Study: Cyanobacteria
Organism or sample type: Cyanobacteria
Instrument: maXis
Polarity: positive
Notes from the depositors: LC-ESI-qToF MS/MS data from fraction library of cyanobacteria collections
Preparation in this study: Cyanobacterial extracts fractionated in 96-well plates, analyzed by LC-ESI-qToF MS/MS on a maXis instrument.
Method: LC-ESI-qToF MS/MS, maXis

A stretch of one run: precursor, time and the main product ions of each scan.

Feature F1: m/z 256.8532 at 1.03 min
• mz 178.9454 intensity 100
• mz 134.9565 intensity 75
• mz 132.9491 intensity 17
• mz 196.9572 intensity 16
• mz 195.9110 intensity 14
• mz 136.9534 intensity 14
• mz 254.9350 intensity 11
• mz 136.9039 intensity 11
• mz 180.9531 intensity 10
• mz 193.0964 intensity 10
• mz 101.0009 intensity 9
• mz 176.9777 intensity 9
• mz 152.9691 intensity 9
• mz 218.9256 intensity 9
• mz 187.1741 intensity 9
• mz 119.9318 intensity 9
• mz 179.9486 intensity 9
• mz 198.9565 intensity 9
• mz 181.9556 intensity 8
• mz 128.9377 intensity 8
• mz 166.9640 intensity 8
• mz 197.9556 intensity 7
• mz 162.9380 intensity 7
• mz 177.9495 intensity 6
• mz 212.9684 intensity 6
• mz 135.9610 intensity 6

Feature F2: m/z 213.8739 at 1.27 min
• mz 137.0027 intensity 100
• mz 146.0081 intensity 93
• mz 97.9938 intensity 60
• mz 116.0062 intensity 59
• mz 176.0088 intensity 36
• mz 106.9992 intensity 34
• mz 147.0036 intensity 15
• mz 138.9961 intensity 9
• mz 107.9941 intensity 8
• mz 138.0024 intensity 8
• mz 156.1183 intensity 7
• mz 158.0165 intensity 7
• mz 59.0441 intensity 6
• mz 137.0553 intensity 6
• mz 166.9691 intensity 6
• mz 90.9848 intensity 5
• mz 125.0063 intensity 5
• mz 154.9095 intensity 5
• mz 108.0611 intensity 5

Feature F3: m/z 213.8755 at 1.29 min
• mz 137.0021 intensity 100
• mz 146.0077 intensity 85
• mz 137.9996 intensity 30
• mz 97.9954 intensity 30
• mz 176.0095 intensity 27
• mz 116.0068 intensity 24
• mz 106.9994 intensity 17
• mz 125.9895 intensity 10
• mz 147.0090 intensity 9
• mz 139.0523 intensity 9
• mz 145.9827 intensity 9
• mz 177.0091 intensity 8
• mz 137.1227 intensity 8
• mz 143.0255 intensity 8
• mz 157.0147 intensity 7
• mz 126.9699 intensity 7
• mz 146.9800 intensity 7
• mz 148.0024 intensity 7
• mz 107.9968 intensity 6
• mz 109.0667 intensity 6
• mz 104.9553 intensity 6
• mz 137.0411 intensity 6
• mz 185.0614 intensity 6

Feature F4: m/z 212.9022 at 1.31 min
• mz 137.0022 intensity 100
• mz 146.0072 intensity 51
• mz 116.0064 intensity 24
• mz 176.0089 intensity 14
• mz 107.0021 intensity 13
• mz 97.9951 intensity 8
• mz 90.9859 intensity 8
• mz 136.9642 intensity 7
• mz 158.0112 intensity 6
• mz 101.9411 intensity 6
• mz 117.0071 intensity 6
• mz 118.0082 intensity 6
• mz 147.0028 intensity 6
• mz 106.9836 intensity 6
• mz 161.9940 intensity 5
• mz 90.9033 intensity 5
• mz 98.9946 intensity 5
• mz 137.9980 intensity 5

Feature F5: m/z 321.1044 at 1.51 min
• mz 162.9744 intensity 100
• mz 240.9887 intensity 47
• mz 180.9848 intensity 20
• mz 259.0037 intensity 18
• mz 241.9894 intensity 14
• mz 243.9818 intensity 7
• mz 117.0029 intensity 6
• mz 166.9690 intensity 6
• mz 198.9925 intensity 6
• mz 134.9407 intensity 5
• mz 139.0711 intensity 5
• mz 241.0992 intensity 5
• mz 204.9582 intensity 5
• mz 163.9780 intensity 5
• mz 164.9639 intensity 5
• mz 156.0237 intensity 5
• mz 244.9247 intensity 5
• mz 244.9777 intensity 5
• mz 134.9847 intensity 5
• mz 191.9833 intensity 5
• mz 242.9800 intensity 5

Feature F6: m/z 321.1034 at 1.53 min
• mz 162.9746 intensity 100
• mz 240.9899 intensity 94
• mz 180.9851 intensity 49
• mz 242.9817 intensity 17
• mz 164.9700 intensity 16
• mz 160.1351 intensity 9
• mz 241.9891 intensity 8
• mz 147.9517 intensity 8
• mz 162.8516 intensity 8
• mz 163.9736 intensity 8
• mz 145.9131 intensity 8
• mz 167.9246 intensity 7
• mz 100.0729 intensity 7
• mz 134.9755 intensity 7
• mz 319.2291 intensity 7
• mz 244.9404 intensity 7
• mz 295.0952 intensity 7
• mz 245.1242 intensity 6
• mz 261.1839 intensity 6
• mz 114.0275 intensity 6
• mz 203.9963 intensity 6
• mz 258.9995 intensity 6
• mz 284.9575 intensity 6
• mz 319.1509 intensity 6
• mz 244.9786 intensity 6

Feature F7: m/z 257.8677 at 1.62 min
• mz 178.9474 intensity 100
• mz 134.9568 intensity 58
• mz 196.9590 intensity 27
• mz 180.9395 intensity 21
• mz 152.9676 intensity 18
• mz 179.9503 intensity 14
• mz 136.9015 intensity 13
• mz 149.1209 intensity 9
• mz 180.9636 intensity 9
• mz 152.9179 intensity 9
• mz 127.9294 intensity 9
• mz 242.0892 intensity 9
• mz 186.9372 intensity 8
• mz 200.9519 intensity 8
• mz 136.9555 intensity 8
• mz 162.9481 intensity 8
• mz 215.9850 intensity 8
• mz 256.2636 intensity 8
• mz 150.9493 intensity 8
• mz 123.0778 intensity 7
• mz 137.8860 intensity 7
• mz 197.9751 intensity 7
• mz 234.0163 intensity 7
• mz 132.9621 intensity 7
• mz 176.9538 intensity 7
• mz 187.1631 intensity 7
• mz 198.9705 intensity 7
• mz 148.9727 intensity 6
• mz 102.9262 intensity 6
• mz 118.9486 intensity 6
• mz 175.9861 intensity 6

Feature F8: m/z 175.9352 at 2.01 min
• mz 97.9953 intensity 100
• mz 107.0002 intensity 70
• mz 146.0084 intensity 68
• mz 137.0020 intensity 66
• mz 116.0063 intensity 49
• mz 101.0028 intensity 37
• mz 108.9961 intensity 15
• mz 147.0059 intensity 14
• mz 98.9933 intensity 14
• mz 107.9995 intensity 12
• mz 137.9980 intensity 11
• mz 125.0108 intensity 9
• mz 138.9985 intensity 8
• mz 134.9535 intensity 7
• mz 136.0343 intensity 6
• mz 117.0035 intensity 5
• mz 154.9963 intensity 5
• mz 156.9656 intensity 5
• mz 114.0913 intensity 5
• mz 99.9814 intensity 5
• mz 115.9805 intensity 5
• mz 126.0098 intensity 5
• mz 105.9815 intensity 4
• mz 129.9895 intensity 4
• mz 128.9513 intensity 4
• mz 134.9848 intensity 4
• mz 146.9850 intensity 4
• mz 140.1153 intensity 4
• mz 147.9978 intensity 4
• mz 116.9777 intensity 4
• mz 159.1218 intensity 4
• mz 114.9871 intensity 4
• mz 132.0023 intensity 4
• mz 140.0121 intensity 4
• mz 90.9846 intensity 3

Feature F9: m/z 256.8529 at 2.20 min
• mz 178.9469 intensity 100
• mz 134.9569 intensity 42
• mz 194.9621 intensity 13
• mz 180.9476 intensity 12
• mz 195.9090 intensity 11
• mz 196.9584 intensity 10
• mz 150.9542 intensity 8
• mz 132.9589 intensity 8
• mz 180.9903 intensity 8
• mz 95.0854 intensity 8
• mz 167.9503 intensity 8
• mz 218.0546 intensity 8
• mz 179.9448 intensity 7
• mz 228.1197 intensity 7
• mz 113.9679 intensity 7
• mz 133.8954 intensity 7
• mz 197.9638 intensity 7
• mz 198.0338 intensity 7
• mz 236.9850 intensity 7
• mz 255.1177 intensity 7
• mz 120.9102 intensity 6
• mz 115.9633 intensity 6
• mz 136.0900 intensity 6
• mz 177.0120 intensity 6
• mz 152.9611 intensity 6
• mz 164.9537 intensity 6
• mz 135.1188 intensity 6
• mz 212.9794 intensity 6
• mz 213.9361 intensity 6
• mz 101.0009 intensity 5
• mz 157.0497 intensity 5
• mz 100.9869 intensity 5
• mz 135.9344 intensity 5
• mz 151.1083 intensity 5
• mz 162.9721 intensity 5
• mz 255.1717 intensity 5

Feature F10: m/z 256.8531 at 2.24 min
• mz 178.9469 intensity 100
• mz 196.9583 intensity 46
• mz 134.9570 intensity 41
• mz 179.9517 intensity 18
• mz 198.9535 intensity 14
• mz 177.0596 intensity 13
• mz 170.0357 intensity 11
• mz 188.9590 intensity 11
• mz 212.9706 intensity 10
• mz 180.9488 intensity 10
• mz 188.1118 intensity 10
• mz 237.1044 intensity 9
• mz 150.9538 intensity 9
• mz 145.1159 intensity 9
• mz 239.1468 intensity 9
• mz 219.9750 intensity 8
• mz 255.1144 intensity 8
• mz 200.9659 intensity 8
• mz 254.9618 intensity 8
• mz 136.9480 intensity 7
• mz 165.8957 intensity 7
• mz 183.9125 intensity 7
• mz 213.9212 intensity 7
• mz 136.8991 intensity 7
• mz 236.9359 intensity 7
• mz 252.9446 intensity 7
• mz 197.9631 intensity 5

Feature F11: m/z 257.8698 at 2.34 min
• mz 178.9454 intensity 100
• mz 134.9569 intensity 50
• mz 196.9570 intensity 21
• mz 180.9454 intensity 11
• mz 136.9597 intensity 9
• mz 212.9648 intensity 9
• mz 215.9670 intensity 8
• mz 202.1074 intensity 8
• mz 236.9849 intensity 8
• mz 174.9567 intensity 8
• mz 180.1772 intensity 7
• mz 100.9678 intensity 7
• mz 123.1153 intensity 7
• mz 181.0438 intensity 7
• mz 135.9585 intensity 7
• mz 102.9302 intensity 7
• mz 150.9416 intensity 7
• mz 162.9772 intensity 7
• mz 101.9512 intensity 6
• mz 234.9518 intensity 6
• mz 150.9719 intensity 6
• mz 152.9677 intensity 6
• mz 179.9475 intensity 6
• mz 135.9066 intensity 5
• mz 200.9292 intensity 5
• mz 137.0459 intensity 5
• mz 151.0789 intensity 5

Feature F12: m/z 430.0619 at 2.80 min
• mz 216.1224 intensity 100
• mz 159.0669 intensity 50
• mz 217.1233 intensity 28
• mz 355.8932 intensity 21
• mz 130.0362 intensity 19
• mz 218.1341 intensity 19
• mz 331.1845 intensity 19
• mz 149.0942 intensity 19
• mz 229.0256 intensity 18
• mz 300.9156 intensity 18
• mz 307.1310 intensity 18
• mz 133.1044 intensity 18
• mz 428.2181 intensity 18
• mz 173.0728 intensity 17
• mz 415.2534 intensity 17
• mz 407.1413 intensity 17
• mz 155.0880 intensity 17
• mz 186.9264 intensity 17
• mz 219.0640 intensity 17
• mz 353.1388 intensity 17
• mz 383.1290 intensity 17
• mz 237.0679 intensity 16
• mz 99.0443 intensity 15
• mz 145.0609 intensity 15
• mz 242.1451 intensity 15
• mz 249.1166 intensity 15
• mz 350.8460 intensity 15
• mz 115.0542 intensity 15
• mz 261.9566 intensity 15
• mz 160.0723 intensity 14
• mz 427.9423 intensity 14
• mz 123.1180 intensity 14
• mz 298.2114 intensity 14
• mz 356.0246 intensity 14
• mz 409.1840 intensity 14
• mz 289.0138 intensity 13

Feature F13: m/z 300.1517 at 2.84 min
• mz 223.9415 intensity 100
• mz 140.1450 intensity 95
• mz 175.0050 intensity 80
• mz 213.8893 intensity 75
• mz 139.0780 intensity 71
• mz 219.0665 intensity 66
• mz 251.0739 intensity 66
• mz 161.1035 intensity 62
• mz 220.9382 intensity 61
• mz 261.0196 intensity 61
• mz 171.1260 intensity 60
• mz 97.9951 intensity 59
• mz 264.2418 intensity 59
• mz 243.1026 intensity 57
• mz 140.0373 intensity 56
• mz 253.1027 intensity 55
• mz 275.2508 intensity 55
• mz 209.1249 intensity 54
• mz 276.1563 intensity 54
• mz 297.1704 intensity 54
• mz 148.0484 intensity 53
• mz 196.1503 intensity 53
• mz 225.0755 intensity 53
• mz 258.8248 intensity 53
• mz 121.0611 intensity 52
• mz 186.1106 intensity 51
• mz 192.1127 intensity 51
• mz 235.0034 intensity 51
• mz 263.7306 intensity 51
• mz 134.9568 intensity 49
• mz 235.1743 intensity 49
• mz 241.0804 intensity 48
• mz 283.1156 intensity 48
• mz 162.9700 intensity 47
• mz 223.0674 intensity 47
• mz 257.0092 intensity 47

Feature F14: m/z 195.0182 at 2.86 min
• mz 179.1068 intensity 100
• mz 178.0700 intensity 68
• mz 151.1129 intensity 57
• mz 175.9780 intensity 54
• mz 93.0737 intensity 50
• mz 146.0115 intensity 48
• mz 137.0480 intensity 47
• mz 153.0545 intensity 47
• mz 135.9552 intensity 43
• mz 58.0496 intensity 43
• mz 138.0706 intensity 43
• mz 161.0169 intensity 42
• mz 113.9615 intensity 41
• mz 134.9615 intensity 41
• mz 136.0388 intensity 41
• mz 123.1174 intensity 40
• mz 137.0994 intensity 40
• mz 109.1000 intensity 39
• mz 116.0682 intensity 39
• mz 121.0994 intensity 39
• mz 162.9479 intensity 39
• mz 95.0872 intensity 38
• mz 151.0412 intensity 38
• mz 152.9881 intensity 38
• mz 156.9621 intensity 38
• mz 161.0531 intensity 38
• mz 117.1062 intensity 37
• mz 125.0571 intensity 37
• mz 149.1039 intensity 37
• mz 151.0750 intensity 37
• mz 165.1274 intensity 37
• mz 112.0193 intensity 36
• mz 177.0622 intensity 36
• mz 111.1195 intensity 35
• mz 136.8967 intensity 35
• mz 152.0516 intensity 35

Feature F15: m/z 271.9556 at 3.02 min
• mz 193.1217 intensity 100
• mz 194.1234 intensity 12
• mz 137.0621 intensity 5
• mz 195.0508 intensity 5
• mz 233.1551 intensity 4
• mz 234.1560 intensity 4
• mz 131.0889 intensity 3
• mz 146.0476 intensity 3
• mz 184.0933 intensity 3
• mz 218.0808 intensity 3
• mz 255.0952 intensity 3
• mz 183.9448 intensity 3
• mz 199.1584 intensity 3
• mz 245.1083 intensity 3
• mz 189.0382 intensity 3
• mz 192.1170 intensity 3
• mz 217.1178 intensity 3
• mz 235.1713 intensity 3
• mz 153.0545 intensity 3
• mz 173.0935 intensity 3
• mz 119.0049 intensity 3
• mz 163.1131 intensity 3
• mz 224.0972 intensity 3
• mz 262.0174 intensity 3
• mz 127.0394 intensity 3
• mz 195.1315 intensity 3
• mz 152.0025 intensity 3
• mz 211.0230 intensity 3
• mz 155.0704 intensity 3
• mz 193.1949 intensity 3
• mz 214.9822 intensity 3
• mz 152.9733 intensity 2
• mz 195.1030 intensity 2
• mz 98.9748 intensity 2
• mz 134.9198 intensity 2
• mz 242.9816 intensity 2

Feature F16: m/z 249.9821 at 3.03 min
• mz 222.0904 intensity 100
• mz 248.1339 intensity 18
• mz 223.0956 intensity 17
• mz 204.0804 intensity 14
• mz 189.1286 intensity 12
• mz 144.0445 intensity 11
• mz 207.1380 intensity 11
• mz 194.0971 intensity 9
• mz 119.0874 intensity 9
• mz 201.0645 intensity 8
• mz 219.1003 intensity 8
• mz 247.1380 intensity 8
• mz 188.1226 intensity 8
• mz 129.0312 intensity 8
• mz 154.0781 intensity 8
• mz 222.1262 intensity 8
• mz 97.9971 intensity 7
• mz 179.1020 intensity 7
• mz 161.0974 intensity 7
• mz 188.1581 intensity 7
• mz 205.1215 intensity 7
• mz 213.8864 intensity 7
• mz 217.0592 intensity 7
• mz 223.1626 intensity 7
• mz 151.0666 intensity 6
• mz 184.0528 intensity 6
• mz 189.1012 intensity 6
• mz 189.1505 intensity 6
• mz 190.1317 intensity 6
• mz 192.0521 intensity 6
• mz 203.1219 intensity 6
• mz 221.1501 intensity 6
• mz 233.1187 intensity 6
• mz 103.0170 intensity 6
• mz 122.0750 intensity 6
• mz 136.9759 intensity 6

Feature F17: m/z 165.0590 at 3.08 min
• mz 95.0501 intensity 100
• mz 107.0841 intensity 51
• mz 147.1189 intensity 48
• mz 109.0660 intensity 37
• mz 119.0852 intensity 36
• mz 123.9957 intensity 35
• mz 137.0947 intensity 29
• mz 153.0003 intensity 28
• mz 137.0007 intensity 27
• mz 123.1182 intensity 21
• mz 97.9931 intensity 19
• mz 108.0319 intensity 19
• mz 123.0465 intensity 19
• mz 148.9919 intensity 18
• mz 105.9839 intensity 17
• mz 110.0709 intensity 17
• mz 118.9506 intensity 16
• mz 144.9868 intensity 16
• mz 93.8896 intensity 16
• mz 123.0820 intensity 16
• mz 106.9991 intensity 16
• mz 125.9921 intensity 16
• mz 138.0097 intensity 16
• mz 146.0788 intensity 16
• mz 130.0813 intensity 15
• mz 105.0450 intensity 15
• mz 109.1011 intensity 15
• mz 121.1020 intensity 15
• mz 121.9695 intensity 15
• mz 129.0664 intensity 14
• mz 124.9860 intensity 14
• mz 137.1366 intensity 14
• mz 152.0785 intensity 14
• mz 143.9863 intensity 13
• mz 96.0542 intensity 13
• mz 144.0102 intensity 13

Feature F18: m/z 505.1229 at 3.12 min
• mz 309.0518 intensity 100
• mz 235.1407 intensity 94
• mz 163.0749 intensity 92
• mz 311.1328 intensity 92
• mz 175.0788 intensity 87
• mz 279.0916 intensity 87
• mz 203.1470 intensity 85
• mz 293.2173 intensity 85
• mz 216.0077 intensity 84
• mz 251.0708 intensity 84
• mz 295.1222 intensity 84
• mz 466.2333 intensity 84
• mz 215.1456 intensity 82
• mz 281.1439 intensity 82
• mz 445.1653 intensity 82
• mz 423.1050 intensity 81
• mz 169.0921 intensity 77
• mz 321.0377 intensity 77
• mz 167.0692 intensity 76
• mz 207.1178 intensity 76
• mz 273.1448 intensity 76
• mz 283.1570 intensity 76
• mz 305.1767 intensity 76
• mz 143.0374 intensity 74
• mz 287.1317 intensity 74
• mz 317.1376 intensity 74
• mz 158.9634 intensity 73
• mz 248.9560 intensity 73
• mz 260.0494 intensity 73
• mz 339.1197 intensity 73
• mz 502.4449 intensity 73
• mz 503.1790 intensity 73
• mz 165.1274 intensity 71
• mz 243.1008 intensity 71
• mz 285.1453 intensity 71
• mz 288.9253 intensity 71

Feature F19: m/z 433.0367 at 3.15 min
• mz 431.2062 intensity 100
• mz 385.1596 intensity 39
• mz 299.1331 intensity 27
• mz 300.1339 intensity 26
• mz 415.2074 intensity 23
• mz 193.0963 intensity 22
• mz 389.7409 intensity 22
• mz 430.1960 intensity 19
• mz 176.9890 intensity 18
• mz 312.1073 intensity 18
• mz 431.1622 intensity 17
• mz 414.1386 intensity 16
• mz 147.0452 intensity 16
• mz 179.0755 intensity 16
• mz 309.0627 intensity 16
• mz 401.2259 intensity 16
• mz 413.1954 intensity 16
• mz 414.0859 intensity 16
• mz 182.0763 intensity 16
• mz 193.0327 intensity 16
• mz 215.0379 intensity 16
• mz 361.1425 intensity 16
• mz 387.2185 intensity 16
• mz 233.1553 intensity 15
• mz 247.1350 intensity 15
• mz 315.0643 intensity 15
• mz 397.0915 intensity 15
• mz 157.0996 intensity 15
• mz 166.0804 intensity 15
• mz 260.1042 intensity 15
• mz 289.0779 intensity 15
• mz 294.9379 intensity 15
• mz 316.9926 intensity 15
• mz 149.0698 intensity 15
• mz 165.1250 intensity 15
• mz 307.2563 intensity 15

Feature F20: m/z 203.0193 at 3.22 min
• mz 148.0848 intensity 100
• mz 136.1015 intensity 81
• mz 147.0844 intensity 71
• mz 162.9759 intensity 71
• mz 149.0406 intensity 70
• mz 201.0935 intensity 64
• mz 159.1191 intensity 60
• mz 145.0056 intensity 57
• mz 145.0644 intensity 56
• mz 162.0524 intensity 56
• mz 177.0543 intensity 55
• mz 130.0020 intensity 51
• mz 159.9411 intensity 51
• mz 169.1311 intensity 51
• mz 97.9676 intensity 50
• mz 132.0730 intensity 49
• mz 129.0687 intensity 47
• mz 157.0646 intensity 47
• mz 103.0069 intensity 46
• mz 105.0695 intensity 46
• mz 163.1130 intensity 46
• mz 165.8060 intensity 46
• mz 159.9638 intensity 45
• mz 145.1015 intensity 44

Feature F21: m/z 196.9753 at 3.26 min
• mz 181.1215 intensity 100
• mz 163.1119 intensity 18
• mz 135.1145 intensity 18
• mz 194.9851 intensity 11
• mz 182.1258 intensity 11
• mz 91.0570 intensity 9
• mz 121.0699 intensity 7
• mz 151.0078 intensity 6
• mz 97.9911 intensity 6
• mz 163.1343 intensity 6
• mz 174.9734 intensity 6
• mz 125.0582 intensity 6
• mz 150.9539 intensity 6
• mz 174.0689 intensity 6
• mz 95.0969 intensity 6
• mz 140.0161 intensity 6
• mz 139.9195 intensity 5
• mz 145.1089 intensity 5
• mz 157.0765 intensity 5
• mz 164.0421 intensity 5
• mz 175.0708 intensity 5
• mz 158.0337 intensity 5
• mz 178.9395 intensity 5
• mz 188.0461 intensity 5
• mz 137.1319 intensity 5
• mz 127.1089 intensity 5
• mz 167.0511 intensity 5
• mz 149.0963 intensity 5
• mz 167.0923 intensity 5
• mz 61.0847 intensity 5
• mz 134.9777 intensity 5
• mz 135.9319 intensity 5
• mz 151.9239 intensity 5
• mz 120.1540 intensity 4
• mz 132.9432 intensity 4
• mz 116.9640 intensity 4

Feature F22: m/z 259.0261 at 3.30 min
• mz 181.1234 intensity 100
• mz 145.1015 intensity 12
• mz 183.1289 intensity 10
• mz 135.1165 intensity 10
• mz 181.0813 intensity 9
• mz 133.1066 intensity 8
• mz 173.9352 intensity 8
• mz 219.0874 intensity 8
• mz 202.0678 intensity 7
• mz 233.0489 intensity 7
• mz 184.0779 intensity 7
• mz 182.1246 intensity 7
• mz 225.0995 intensity 7
• mz 179.0728 intensity 7
• mz 179.8274 intensity 7
• mz 151.1131 intensity 7
• mz 167.7956 intensity 7
• mz 178.9512 intensity 7
• mz 180.1346 intensity 7
• mz 223.0690 intensity 7
• mz 140.0374 intensity 6
• mz 183.0716 intensity 6
• mz 203.1076 intensity 6
• mz 257.1057 intensity 6
• mz 242.0984 intensity 6
• mz 171.1171 intensity 6
• mz 236.9574 intensity 6
• mz 241.9962 intensity 6
• mz 54.9457 intensity 6
• mz 71.9653 intensity 6
• mz 112.9630 intensity 6
• mz 152.9906 intensity 6
• mz 180.9447 intensity 6
• mz 181.1750 intensity 6
• mz 187.0786 intensity 6
• mz 189.1588 intensity 6

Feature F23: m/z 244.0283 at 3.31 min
• mz 203.1052 intensity 100
• mz 204.1096 intensity 19
• mz 221.1177 intensity 11
• mz 166.9938 intensity 8
• mz 168.8310 intensity 8
• mz 175.0737 intensity 7
• mz 162.9777 intensity 7
• mz 179.0618 intensity 7
• mz 122.9982 intensity 7
• mz 147.0066 intensity 7
• mz 121.0656 intensity 6
• mz 123.0269 intensity 6
• mz 139.1251 intensity 6
• mz 207.1352 intensity 6
• mz 242.0784 intensity 6
• mz 222.1263 intensity 6
• mz 207.0464 intensity 6
• mz 237.1044 intensity 6
• mz 181.1326 intensity 6
• mz 182.1273 intensity 6
• mz 135.1165 intensity 6
• mz 205.1178 intensity 6
• mz 205.0636 intensity 6
• mz 150.0458 intensity 5
• mz 198.1319 intensity 5
• mz 218.0663 intensity 5
• mz 157.0970 intensity 5
• mz 125.1175 intensity 5
• mz 206.1266 intensity 5
• mz 204.9696 intensity 5
• mz 210.9625 intensity 5
• mz 117.9651 intensity 5
• mz 127.0417 intensity 5
• mz 177.0464 intensity 5
• mz 140.9693 intensity 4
• mz 153.0571 intensity 4

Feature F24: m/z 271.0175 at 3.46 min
• mz 255.1308 intensity 100
• mz 248.1276 intensity 87
• mz 151.1789 intensity 83
• mz 207.0835 intensity 83
• mz 195.1039 intensity 77
• mz 193.0933 intensity 75
• mz 163.0343 intensity 74
• mz 183.0739 intensity 71
• mz 250.0941 intensity 71
• mz 109.1062 intensity 70
• mz 155.8222 intensity 69
• mz 123.1152 intensity 68
• mz 107.0927 intensity 66
• mz 196.1501 intensity 66
• mz 245.1176 intensity 66
• mz 205.1917 intensity 64
• mz 158.9631 intensity 62
• mz 182.0547 intensity 62
• mz 193.9433 intensity 62
• mz 95.0251 intensity 61
• mz 177.0860 intensity 61
• mz 183.1170 intensity 60
• mz 219.1696 intensity 60
• mz 153.9620 intensity 58
• mz 223.1120 intensity 58
• mz 172.9495 intensity 57
• mz 194.9869 intensity 57
• mz 180.9847 intensity 56
• mz 237.0062 intensity 56
• mz 140.1103 intensity 55
• mz 203.1073 intensity 55
• mz 193.0629 intensity 53
• mz 219.0842 intensity 53
• mz 221.0151 intensity 53
• mz 232.0926 intensity 53
• mz 210.9739 intensity 52

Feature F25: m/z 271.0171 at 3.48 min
• mz 255.1376 intensity 100
• mz 233.1410 intensity 56
• mz 194.9883 intensity 51
• mz 147.1223 intensity 50
• mz 109.1082 intensity 50
• mz 146.0090 intensity 48
• mz 125.1441 intensity 46
• mz 231.1082 intensity 44
• mz 162.1561 intensity 42
• mz 149.0939 intensity 40
• mz 243.8976 intensity 40
• mz 110.1022 intensity 39
• mz 180.1075 intensity 39
• mz 193.1202 intensity 38
• mz 225.2218 intensity 38
• mz 217.0858 intensity 37
• mz 249.0847 intensity 37
• mz 256.2535 intensity 37
• mz 129.9701 intensity 35
• mz 160.0871 intensity 35
• mz 194.0791 intensity 35
• mz 107.0948 intensity 34
• mz 165.1223 intensity 34
• mz 192.0851 intensity 34
• mz 151.0730 intensity 34
• mz 163.0775 intensity 34
• mz 203.1157 intensity 34
• mz 134.1049 intensity 33
• mz 125.9872 intensity 32
• mz 140.1080 intensity 32
• mz 163.1131 intensity 32
• mz 209.1565 intensity 32
• mz 247.0784 intensity 32
• mz 95.0852 intensity 30
• mz 269.1236 intensity 30
• mz 217.1882 intensity 30

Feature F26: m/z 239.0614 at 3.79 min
• mz 162.9742 intensity 100
• mz 180.9865 intensity 31
• mz 192.1525 intensity 21
• mz 109.1021 intensity 20
• mz 141.9778 intensity 19
• mz 181.0733 intensity 19
• mz 163.9774 intensity 18
• mz 105.9179 intensity 17
• mz 121.1117 intensity 17
• mz 209.1597 intensity 17
• mz 151.1107 intensity 16
• mz 166.9951 intensity 15
• mz 152.9956 intensity 15
• mz 164.9653 intensity 15
• mz 109.0772 intensity 15
• mz 147.1176 intensity 15
• mz 237.1450 intensity 15
• mz 178.9424 intensity 14
• mz 209.9895 intensity 14
• mz 220.0932 intensity 14
• mz 111.1385 intensity 14
• mz 134.9593 intensity 14
• mz 202.0876 intensity 14
• mz 123.1153 intensity 14
• mz 137.1368 intensity 14
• mz 181.1081 intensity 14
• mz 237.0432 intensity 14
• mz 150.9469 intensity 13
• mz 198.9960 intensity 13
• mz 205.0181 intensity 13
• mz 107.0002 intensity 13
• mz 179.1022 intensity 13
• mz 212.9939 intensity 13
• mz 111.0441 intensity 12
• mz 134.9754 intensity 12
• mz 143.9698 intensity 12

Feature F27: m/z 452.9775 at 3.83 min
• mz 451.2344 intensity 100
• mz 283.1290 intensity 86
• mz 135.0470 intensity 82
• mz 137.9607 intensity 79
• mz 373.1915 intensity 78
• mz 442.2097 intensity 74
• mz 137.0924 intensity 73
• mz 167.1438 intensity 71
• mz 362.1944 intensity 71
• mz 123.1152 intensity 70
• mz 451.1825 intensity 68
• mz 377.1562 intensity 66
• mz 161.1313 intensity 64
• mz 311.1548 intensity 63
• mz 211.0230 intensity 58
• mz 317.8966 intensity 58
• mz 391.2207 intensity 58
• mz 190.0877 intensity 56
• mz 314.9121 intensity 55
• mz 375.1798 intensity 55
• mz 384.1615 intensity 55
• mz 277.8889 intensity 53
• mz 329.1731 intensity 53
• mz 428.0733 intensity 53
• mz 295.7928 intensity 52
• mz 305.0238 intensity 52
• mz 413.2516 intensity 52
• mz 251.0992 intensity 51
• mz 360.8018 intensity 49
• mz 437.1599 intensity 49
• mz 450.2679 intensity 36

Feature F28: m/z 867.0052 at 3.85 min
• mz 453.1671 intensity 100
• mz 454.1706 intensity 40
• mz 455.1709 intensity 14
• mz 437.1948 intensity 11
• mz 438.1956 intensity 10
• mz 378.9402 intensity 5
• mz 788.3167 intensity 5
• mz 377.7595 intensity 4
• mz 731.2437 intensity 4
• mz 419.1595 intensity 4
• mz 453.7902 intensity 4
• mz 573.0670 intensity 4
• mz 239.0667 intensity 4
• mz 555.2454 intensity 4
• mz 723.0697 intensity 4
• mz 357.1552 intensity 4
• mz 566.9799 intensity 4
• mz 683.1022 intensity 4
• mz 709.7146 intensity 4
• mz 820.1492 intensity 4
• mz 345.1573 intensity 4
• mz 348.8723 intensity 4
• mz 772.7142 intensity 4
• mz 385.8759 intensity 3
• mz 452.2524 intensity 3
• mz 455.0970 intensity 3
• mz 361.4107 intensity 3
• mz 707.0712 intensity 3
• mz 456.1743 intensity 3

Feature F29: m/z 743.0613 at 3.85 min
• mz 437.1927 intensity 100
• mz 438.1978 intensity 28
• mz 439.1963 intensity 10
• mz 493.2811 intensity 9
• mz 194.0431 intensity 9
• mz 454.1633 intensity 8
• mz 441.1514 intensity 8
• mz 339.1821 intensity 8
• mz 517.2322 intensity 8
• mz 683.2531 intensity 8
• mz 432.8261 intensity 7
• mz 452.7054 intensity 7
• mz 581.1954 intensity 7
• mz 588.9318 intensity 7
• mz 331.0334 intensity 7
• mz 347.1199 intensity 7
• mz 283.1725 intensity 7
• mz 325.1017 intensity 7
• mz 437.0392 intensity 7
• mz 506.0271 intensity 7
• mz 666.3828 intensity 7
• mz 183.0874 intensity 7
• mz 653.1370 intensity 7
• mz 387.9352 intensity 6
• mz 403.1305 intensity 6
• mz 256.9422 intensity 6
• mz 274.9835 intensity 6
• mz 329.1334 intensity 6
• mz 370.8477 intensity 6
• mz 453.1588 intensity 5

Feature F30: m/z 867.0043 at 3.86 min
• mz 453.1671 intensity 100
• mz 454.1692 intensity 32
• mz 437.1912 intensity 16
• mz 455.1699 intensity 8
• mz 438.1987 intensity 4
• mz 249.0063 intensity 4
• mz 711.3171 intensity 3
• mz 209.0300 intensity 3
• mz 781.0023 intensity 3
• mz 682.4419 intensity 3
• mz 455.2755 intensity 3
• mz 558.1617 intensity 3
• mz 191.1430 intensity 3
• mz 453.8520 intensity 3
• mz 424.9167 intensity 2
• mz 591.9449 intensity 2
• mz 326.1469 intensity 2
• mz 453.2911 intensity 2
• mz 456.1707 intensity 2
• mz 249.1100 intensity 2
• mz 457.1751 intensity 2
• mz 455.3511 intensity 2
• mz 236.0878 intensity 2
• mz 571.2153 intensity 2
• mz 391.1407 intensity 2
• mz 438.3218 intensity 2
• mz 445.2159 intensity 2
• mz 544.8920 intensity 2
• mz 561.2554 intensity 2
• mz 801.1265 intensity 2
